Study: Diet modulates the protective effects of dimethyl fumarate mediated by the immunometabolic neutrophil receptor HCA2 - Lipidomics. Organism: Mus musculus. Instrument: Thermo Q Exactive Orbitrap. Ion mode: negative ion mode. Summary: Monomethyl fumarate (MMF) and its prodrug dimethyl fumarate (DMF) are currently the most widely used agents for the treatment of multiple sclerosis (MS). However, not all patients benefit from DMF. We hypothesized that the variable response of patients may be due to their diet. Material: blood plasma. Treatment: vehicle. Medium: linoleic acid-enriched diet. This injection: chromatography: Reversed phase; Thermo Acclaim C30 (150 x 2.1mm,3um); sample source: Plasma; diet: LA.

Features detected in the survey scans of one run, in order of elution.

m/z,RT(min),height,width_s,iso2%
1078.827,36.74,4.8e5,9,-
452.923,36.74,4.5e5,10,-
1010.840,36.74,4.5e5,10,-
1200.785,36.74,4.3e5,9,-
1146.814,36.74,3.7e5,9,-
1268.772,36.74,3.6e5,9,-
1350.777,36.74,3.0e5,9,-
1214.802,36.74,2.9e5,9,-
1282.788,36.74,2.8e5,8,-
1105.813,36.74,2.8e5,9,-
1336.759,36.74,2.6e5,9,-
969.837,36.74,2.5e5,9,-
1030.817,36.74,2.3e5,12,-
1037.826,36.74,2.3e5,11,-
1404.748,36.74,2.3e5,8,-
962.829,36.74,2.2e5,9,-
1418.763,36.74,2.1e5,9,-
1003.832,36.74,2.0e5,10,-
935.844,36.74,2.0e5,9,-
384.935,36.74,1.9e5,9,-
765.874,36.74,1.9e5,9,-
1241.786,36.74,1.9e5,8,-
826.855,36.74,1.9e5,9,-
867.856,36.74,1.9e5,8,-
1098.804,36.74,1.8e5,12,-
758.867,36.74,1.8e5,9,-
1166.790,36.74,1.8e5,13,-
901.851,36.74,1.7e5,9,-
316.947,36.74,1.7e5,10,-
820.893,36.74,1.7e5,10,-
383.982,36.74,1.6e5,12,-
731.881,36.74,1.6e5,9,-
894.842,36.74,1.6e5,9,-
1071.820,36.74,1.6e5,9,-
1173.801,36.74,1.5e5,8,-
833.862,36.74,1.5e5,9,-
1486.751,36.74,1.4e5,11,-
888.881,36.74,1.4e5,10,-
466.939,36.74,1.4e5,12,-
752.905,36.74,1.4e5,10,-
1275.780,36.74,1.3e5,8,-
690.880,36.74,1.3e5,9,-
1540.719,36.74,1.3e5,10,-
799.869,36.74,1.3e5,11,-
458.001,36.74,1.2e5,12,-
1472.734,36.74,1.2e5,9,-
956.870,36.74,1.2e5,10,-
697.887,36.74,1.2e5,11,-
684.917,36.74,1.1e5,10,-
1004.332,36.74,1.1e5,11,-
532.020,36.74,1.1e5,12,-
963.331,36.74,1.0e5,11,-
1031.316,36.74,9.2e4,8,-
1479.740,36.74,8.9e4,8,-
908.860,36.74,8.2e4,8,-
1024.856,36.74,8.2e4,10,-
1106.311,36.74,8.1e4,9,-
1092.845,36.74,7.6e4,10,-
537.769,36.74,7.4e4,13,-
606.039,36.74,5.9e4,12,-
840.870,36.74,5.8e4,13,-
740.848,36.74,5.5e4,16,-
793.362,36.74,5.4e4,12,-
604.873,36.74,4.8e4,13,-
329.031,36.80,3.7e5,8,-
351.012,36.80,2.2e5,7,-
419.000,36.80,1.3e5,7,-
560.904,36.80,8.8e4,12,-
492.916,36.80,7.7e4,14,-
486.988,36.80,7.3e4,8,-
554.975,36.80,5.4e4,8,-
782.916,36.80,5.4e4,16,-
918.891,36.80,4.8e4,13,-
916.855,36.80,4.2e4,11,-
844.856,36.83,8.8e4,5,-
698.875,36.85,8.3e4,15,-
766.863,36.85,7.5e4,16,-
834.851,36.85,6.0e4,9,-
630.888,36.88,7.2e4,16,-
902.840,36.88,5.9e4,11,-
848.867,36.88,4.0e4,20,-
887.899,36.88,3.9e4,10,-
751.923,36.90,4.5e4,10,-
547.960,36.90,4.4e4,21,-
683.935,36.92,4.0e4,13,-
465.789,37.05,7.1e4,8,-
479.805,37.05,6.2e4,13,-
469.784,37.13,3.0e5,13,-
483.800,37.13,3.0e5,13,-
500.787,37.13,1.6e5,13,33
674.729,37.13,1.5e5,10,-
352.855,37.13,1.3e5,15,-
498.787,37.13,1.2e5,15,-
514.803,37.13,1.2e5,13,37
497.815,37.13,1.2e5,15,-
688.745,37.13,1.1e5,10,-
512.803,37.13,9.9e4,16,-
660.714,37.13,9.5e4,10,-
366.871,37.13,9.5e4,16,-
413.794,37.13,9.2e4,16,-
670.735,37.13,6.9e4,13,61
481.804,37.13,6.2e4,16,-
656.720,37.13,5.7e4,13,45
427.809,37.13,5.4e4,13,-
467.788,37.13,5.4e4,16,-
395.783,37.13,5.3e4,10,-
553.807,37.13,4.6e4,7,-
702.761,37.13,4.5e4,10,-
684.751,37.13,4.2e4,12,-
469.784,37.36,9.3e4,7,-
483.800,37.36,8.5e4,7,-
500.788,37.36,4.7e4,7,-
498.787,37.36,4.3e4,7,-
352.855,37.36,4.0e4,7,-
483.799,37.63,2.0e5,7,-
469.783,37.63,1.9e5,7,-
497.815,37.63,8.6e4,12,-
352.855,37.63,8.3e4,7,-
498.787,37.63,8.1e4,7,-
500.787,37.63,7.7e4,7,-
366.871,37.63,7.2e4,7,-
674.728,37.63,6.7e4,13,-
512.802,37.63,6.7e4,8,-
465.789,37.63,6.5e4,7,-
514.802,37.63,6.3e4,13,-
479.805,37.63,6.0e4,7,72
670.734,37.63,5.5e4,13,43
688.744,37.63,5.1e4,12,-
467.788,37.63,4.4e4,13,-
656.719,37.63,4.3e4,13,-
660.713,37.63,4.2e4,13,-
